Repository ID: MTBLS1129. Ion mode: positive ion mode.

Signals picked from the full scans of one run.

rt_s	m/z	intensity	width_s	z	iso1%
21	162.955	2.2e4	2	-	-
21	369.032	2.0e4	1	-	-
21	280.095	1.6e4	2	-	-
21	185.959	1.4e4	2	-	-
21	364.907	1.2e4	1	-	-
21	385.005	1.2e4	1	-	-
21	169.985	7.8e3	1	-	-
21	137.070	7.3e3	2	-	-
21	341.989	7.1e3	2	-	-
21	164.008	4.8e3	1	-	-
21	157.108	4.7e3	2	-	-
21	151.047	4.0e3	1	-	-
22	124.999	1.9e4	1	-	-
22	320.978	8.2e3	2	-	-
22	336.950	7.1e3	2	-	-
22	103.038	5.6e3	2	-	-
22	347.038	5.3e3	1	-	-
22	483.955	5.2e3	2	-	-
22	467.973	5.1e3	2	-	-
22	311.022	4.8e3	1	-	-
22	488.065	4.5e3	1	-	-
22	331.072	4.1e3	1	-	-
22	86.096	4.0e3	1	-	-
22	277.096	3.9e3	1	-	-
22	511.103	3.2e4	1	-	-
22	84.044	3.0e4	2	-	-
22	298.996	2.1e4	2	-	-
22	159.076	1.8e4	1	-	-
22	102.054	1.1e4	1	-	-
22	126.021	9.8e3	2	-	-
22	344.089	8.9e3	2	-	-
22	362.013	7.6e3	1	-	-
22	549.059	7.5e3	2	-	-
22	235.166	7.4e3	1	-	-
22	565.033	5.7e3	2	-	-
22	283.985	7.6e3	5	-	-
22	249.155	7.5e3	2	-	-
22	340.021	6.8e3	2	-	-
22	381.966	6.6e3	2	-	-
22	414.976	5.2e3	6	-	-
22	262.103	4.4e3	2	-	-
22	501.044	4.3e3	2	-	-
22	129.065	1.4e4	2	-	-
22	261.104	1.2e4	2	-	-
22	115.049	5.7e3	2	-	-
23	146.117	3.0e4	2	-	-
23	264.121	1.8e4	1	-	-
23	465.056	1.5e4	2	-	-
23	171.149	1.2e4	1	-	-
23	170.034	1.2e4	1	-	-
23	449.081	7.4e3	2	-	-
23	332.098	6.2e3	2	-	-
23	641.108	6.1e3	2	-	-
23	228.978	1.5e4	2	-	-
23	244.082	1.2e4	3	-	-
23	138.055	6.9e3	3	-	-
23	274.093	6.3e3	2	-	-
23	298.054	4.6e3	2	-	-
23	369.251	4.5e3	2	1	25
23	668.037	3.9e3	1	-	-
23	276.123	3.9e3	3	-	-
23	230.097	3.5e4	1	1	22
23	705.195	1.7e4	2	1	24
23	689.219	1.4e4	2	-	-
23	362.019	1.3e4	2	-	-
23	102.091	1.1e4	1	-	-
23	324.057	1.1e4	3	-	-
23	867.252	9.8e3	2	1	31
23	851.275	8.2e3	2	-	-
23	275.172	5.5e3	2	-	-
23	329.197	4.5e3	2	-	-
24	263.018	3.3e4	3	-	-
24	188.127	3.1e4	2	1	14
24	136.061	2.5e4	2	-	-
24	186.108	2.2e4	2	1	19
24	112.050	1.6e4	2	-	-
24	247.202	1.3e4	2	-	-
24	361.188	1.0e4	2	1	19
24	346.043	9.7e3	2	-	-
24	176.127	9.4e3	2	1	10
24	339.072	7.9e3	2	-	-
24	371.116	6.1e3	2	-	-
24	178.089	5.1e3	1	-	-
24	212.092	5.0e3	2	-	-
24	360.226	5.0e3	2	-	-
24	560.288	4.7e3	1	-	-
24	441.116	4.7e3	2	-	-
24	515.150	4.3e3	2	-	-
24	596.181	4.1e3	2	-	-
24	88.020	4.1e3	2	-	-
24	305.212	3.9e3	2	-	-
24	172.134	2.3e4	2	-	-
24	277.103	2.2e4	2	-	-
24	405.211	9.0e3	2	1	20
24	275.936	8.8e3	3	-	-
24	192.159	8.0e3	2	-	-
24	234.908	6.3e3	6	-	-
24	166.086	5.7e3	2	-	-
24	332.889	4.7e3	4	-	-
24	385.134	4.4e3	2	-	-
24	238.039	4.1e3	2	-	-
24	192.032	5.1e3	2	-	-
24	207.986	4.2e3	10	-	-
25	193.930	1.0e4	9	-	-
25	270.955	1.3e4	6	-	-
25	136.932	3.3e4	9	-	-
25	203.053	2.2e4	4	-	-
25	316.995	1.0e4	8	-	-
25	176.123	5.9e3	4	-	-
26	265.023	1.4e4	4	-	-
26	161.979	1.0e4	8	-	-
26	307.086	6.5e3	7	-	-
26	292.200	6.1e3	4	1	19
26	204.997	4.9e3	8	-	-
26	130.525	5.0e3	9	-	-
26	218.151	5.0e3	5	-	-
27	179.991	5.0e3	10	-	-
27	169.038	4.9e3	5	-	-
27	195.968	2.0e4	9	-	-
27	270.952	1.2e4	3	-	-
27	646.045	1.2e4	6	1	19
27	630.075	4.1e3	7	1	27
28	218.154	4.9e3	7	-	-
28	223.965	5.2e3	8	-	-
28	218.983	1.4e4	7	-	-
28	353.043	4.2e3	5	-	-
29	172.976	7.7e3	6	-	-
29	232.016	5.7e3	3	-	-
29	139.531	5.1e3	9	-	-
29	309.095	7.4e3	3	-	-
29	330.075	4.4e3	5	-	-
30	128.951	1.5e4	8	-	-
31	156.042	1.4e4	9	-	-
31	236.073	1.3e4	9	-	-
31	159.968	5.8e3	5	-	-
31	192.034	5.0e3	2	-	-
31	123.040	4.4e3	7	-	-
31	167.013	4.3e3	7	-	-
31	112.006	4.0e3	6	-	-
31	88.953	2.6e4	2	-	-
31	141.002	2.1e4	2	-	-
31	77.039	1.8e4	1	-	-
31	273.956	1.4e4	1	-	-
31	88.021	1.2e4	1	-	-
31	280.095	7.1e3	1	-	-
32	160.134	3.0e4	2	-	-
32	136.062	1.5e4	2	-	-
32	202.038	7.5e3	2	-	-
32	196.986	1.2e4	2	-	-
32	339.069	9.9e3	2	1	15
32	434.116	7.7e3	2	2	40
32	327.057	4.9e3	3	-	-
33	186.112	2.7e4	1	-	-
33	112.050	2.1e4	2	-	-
33	247.041	2.0e4	2	-	-
33	172.133	1.5e4	2	-	-
33	515.144	1.3e4	2	2	41
33	263.012	8.8e3	2	-	-
33	361.182	7.7e3	2	-	-
33	368.990	6.0e3	2	-	-
33	210.019	4.3e3	1	-	-
33	277.032	1.5e4	3	-	-
33	324.059	1.0e4	2	-	-
33	596.170	8.0e3	2	2	49
33	192.159	7.1e3	2	-	-
33	362.009	5.0e3	5	-	-
33	226.961	3.0e4	3	-	-
33	203.042	1.7e4	2	-	-
33	236.070	1.7e4	3	-	-
33	119.018	1.6e4	2	-	-
33	173.011	8.8e3	2	-	-
33	154.035	7.3e3	3	-	-
33	316.990	7.1e3	3	-	-
33	260.043	5.8e3	2	-	-
33	364.064	5.4e3	3	-	-
33	293.071	4.8e3	2	-	-
33	185.028	4.3e3	2	-	-
33	267.979	4.1e3	2	-	-
34	152.002	3.0e4	3	1	6
34	113.963	3.0e4	167	1	7
34	170.013	2.9e4	3	-	-
34	110.975	2.6e4	3	-	-
34	188.023	2.5e4	3	-	-
34	128.985	2.1e4	2	-	-
34	136.023	1.9e4	2	-	-
34	346.996	1.5e4	3	-	-
34	278.051	1.1e4	2	-	-
34	297.014	1.0e4	2	-	-
34	252.988	6.6e3	2	-	-
34	249.046	5.3e3	3	-	-
34	146.996	5.2e3	3	-	-
34	166.083	4.7e3	3	-	-
34	315.023	4.7e3	2	-	-
34	206.029	5.4e3	4	-	-
34	393.002	5.4e3	3	-	-
34	139.018	5.3e3	1	-	-
34	191.983	5.0e3	2	-	-
34	338.102	5.0e3	2	-	-
34	198.037	4.4e3	2	-	-
34	304.030	4.0e3	2	-	-
34	365.005	3.9e3	3	-	-
34	302.969	7.2e3	4	-	-
34	158.504	5.4e3	3	-	-
34	441.110	4.8e3	2	-	-
34	167.510	4.1e3	3	-	-
34	183.006	3.9e3	3	-	-
35	265.023	2.6e4	5	-	-
35	96.044	3.9e3	2	-	-
35	324.043	6.7e3	2	-	-
35	330.071	2.2e4	3	1	10
35	173.523	1.5e4	3	-	-
35	233.059	1.4e4	3	-	-
35	291.062	5.8e3	3	-	-
35	290.081	4.1e3	3	-	-
35	241.156	4.0e3	4	-	-
36	482.074	2.4e4	2	1	17
36	120.019	8.7e3	3	-	-
36	308.409	7.3e3	2	-	-
36	653.120	6.5e3	2	-	-
36	320.545	4.7e3	2	2	39
36	260.516	4.3e3	2	-	-
36	401.064	4.0e3	3	-	-
36	193.003	2.2e4	3	-	-
36	272.967	2.0e4	3	-	-
36	357.036	1.8e4	2	-	-
36	328.534	1.7e4	3	2	32
36	444.008	1.2e4	3	-	-
36	311.031	1.2e4	2	-	-
36	295.063	1.0e4	3	1	15
36	108.513	6.6e3	3	-	-
36	140.067	6.6e3	8	-	-
36	239.009	5.8e3	3	-	-
36	94.039	5.2e3	3	-	-
36	205.021	2.1e4	3	-	-
36	374.026	1.7e4	2	-	-
36	409.001	1.4e4	3	-	-
36	117.519	8.9e3	3	-	-
36	87.999	4.4e3	3	-	-
37	237.989	1.7e4	4	-	-
38	226.961	5.1e3	3	-	-
38	166.071	4.7e3	2	-	-
38	347.024	7.5e3	4	-	-
38	258.943	5.5e3	5	-	-
38	213.015	5.3e3	4	-	-
38	422.027	4.3e3	4	-	-
38	362.992	3.9e3	5	-	-
38	128.951	1.7e4	319	-	-
38	404.015	7.6e3	4	-	-
39	229.152	9.6e3	4	-	-
39	277.032	4.5e3	14	-	-
39	218.148	5.0e3	5	-	-
40	282.119	1.1e4	3	-	-
40	405.207	6.7e3	3	1	18
40	150.076	4.5e3	3	-	-
41	247.041	6.6e3	8	-	-
41	125.516	5.8e3	3	-	-
41	130.049	1.6e4	4	-	-
41	232.013	7.5e3	4	-	-
41	255.003	7.4e3	4	-	-
41	288.958	6.9e3	3	-	-
41	172.014	4.8e3	3	2	21
41	343.021	4.4e3	2	-	-
41	262.057	4.1e3	4	-	-
41	296.031	4.1e3	4	-	-
41	136.014	2.9e4	2	-	-
41	154.042	2.3e4	3	-	-
41	250.093	8.5e3	4	1	11
41	223.029	8.5e3	4	-	-
41	202.518	6.7e3	5	-	-
41	288.962	6.3e3	4	-	-
41	273.038	4.7e3	2	-	-
41	370.050	4.2e3	4	-	-
42	278.020	6.5e3	3	-	-
42	345.030	4.1e3	8	-	-
42	241.153	1.7e4	2	1	12
42	229.031	3.9e3	5	-	-
44	218.980	4.6e3	10	-	-
44	297.057	4.1e3	5	-	-
45	281.086	1.3e4	5	-	-
45	165.049	5.3e3	2	-	-
46	273.955	6.4e3	14	-	-
46	165.046	5.3e3	11	2	24
46	255.942	4.5e3	9	-	-
47	255.945	4.4e3	2	-	-
47	206.048	9.0e3	5	-	-
48	118.122	5.3e3	8	-	-
49	180.540	3.9e3	7	-	-
49	291.988	4.8e3	10	-	-
49	181.025	7.4e3	4	-	-
49	196.986	5.7e3	6	-	-
50	135.030	4.1e3	10	-	-
50	171.534	2.1e4	6	2	12
50	364.064	1.3e4	8	-	-
50	203.007	1.1e4	4	-	-
50	346.019	8.7e3	6	-	-
50	380.995	7.0e3	7	1	13
50	402.009	4.7e3	10	-	-
50	386.044	3.9e3	8	-	-
50	264.051	8.9e3	4	-	-
50	210.018	6.9e3	6	-	-
51	113.034	3.0e4	6	-	-
51	162.529	1.5e4	6	-	-
51	313.051	1.3e4	6	1	22
51	330.035	7.9e3	6	-	-
51	347.037	7.8e3	5	-	-
51	264.048	7.8e3	3	-	-
51	412.981	4.7e3	6	-	-
51	192.007	8.8e3	6	-	-
51	405.057	4.1e3	5	-	-
51	464.098	7.1e3	3	1	19
52	91.054	2.5e4	4	1	8
52	95.049	3.0e4	4	1	6
52	283.024	9.4e3	4	-	-
52	118.064	7.8e3	3	-	-
52	204.061	7.6e3	4	-	-
52	121.064	6.8e3	4	-	-
52	401.101	4.5e3	3	-	-
52	266.033	2.5e4	4	-	-
52	241.153	7.2e3	6	-	-
52	376.129	4.6e3	5	1	20
52	349.986	4.0e3	4	-	-
53	317.997	6.8e3	5	1	15
53	220.023	4.7e3	8	-	-
54	230.187	4.6e3	4	-	-
55	272.960	8.0e3	3	-	-
55	173.029	1.2e4	3	-	-
55	247.048	1.0e4	3	-	-
55	202.039	6.1e3	3	-	-
55	205.996	4.6e3	3	-	-
55	331.001	4.3e3	3	-	-
55	132.101	1.9e4	3	1	8
55	203.029	6.4e3	3	-	-
55	204.979	3.9e3	3	-	-
56	86.096	1.8e4	3	1	7
58	241.156	7.6e3	8	-	-
58	118.122	5.3e3	4	-	-
58	176.037	1.8e4	3	-	-
58	255.945	5.7e3	5	-	-
60	268.020	4.2e3	4	-	-
60	347.149	1.0e4	3	1	22
60	432.237	8.5e3	2	-	-
60	233.043	6.6e3	3	-	-
60	275.090	6.4e3	3	-	-
60	399.110	5.7e3	2	-	-
60	364.138	4.5e3	3	-	-
61	86.096	3.0e4	2	1	6
61	301.142	1.1e4	3	1	13
61	319.153	8.3e3	2	-	-
61	234.065	7.2e3	4	-	-
61	470.185	6.3e3	3	1	20
61	200.076	6.1e3	3	-	-
61	88.953	2.9e4	2	-	-
61	141.000	2.2e4	1	-	-
61	198.940	1.6e4	1	-	-
61	276.067	1.5e4	1	-	-
61	77.038	1.4e4	1	-	-
61	231.908	1.1e4	2	-	-
61	151.034	9.4e3	2	-	-
62	385.127	2.7e4	6	1	17
62	635.137	1.4e4	4	1	27
62	170.066	1.0e4	7	2	21
62	279.092	7.6e3	53	-	-
62	136.062	6.6e3	5	-	-
62	193.069	4.0e3	6	-	-
63	651.106	3.0e4	5	1	21
63	298.571	1.6e4	4	2	27
63	275.566	1.2e4	3	-	-
63	689.049	4.4e3	5	1	33
63	337.041	1.7e4	4	2	40
63	355.074	1.7e4	4	1	16
63	538.125	1.0e4	4	1	22
63	353.016	7.0e3	5	1	25
63	242.566	4.1e3	3	-	-
63	327.056	2.0e4	6	2	21
63	318.068	1.9e4	4	2	38
63	130.050	1.7e4	4	-	-
63	308.583	1.3e4	4	2	30
63	217.707	8.3e3	4	-	-
63	319.066	7.2e3	3	2	25
63	409.085	6.1e3	3	1	18
63	307.400	5.8e3	3	-	-
63	412.986	5.7e3	2	2	31
63	338.039	5.7e3	4	2	35
63	230.358	4.3e3	3	3	23
63	242.562	4.3e3	3	-	-
63	202.372	4.1e3	4	3	36
63	334.043	8.4e3	3	2	26
63	394.014	5.3e3	4	2	28
63	328.054	3.9e3	4	2	27
64	241.156	7.8e3	9	-	-
64	261.057	4.0e3	6	-	-
66	218.977	4.3e3	3	-	-
67	257.979	5.4e3	6	-	-
67	185.023	4.9e3	14	-	-
67	184.005	4.3e3	2	-	-
68	298.042	9.0e3	59	-	-
69	241.153	6.3e3	3	-	-
69	195.963	5.7e3	53	-	-
69	158.961	6.9e3	26	-	-
69	218.977	4.4e3	2	-	-
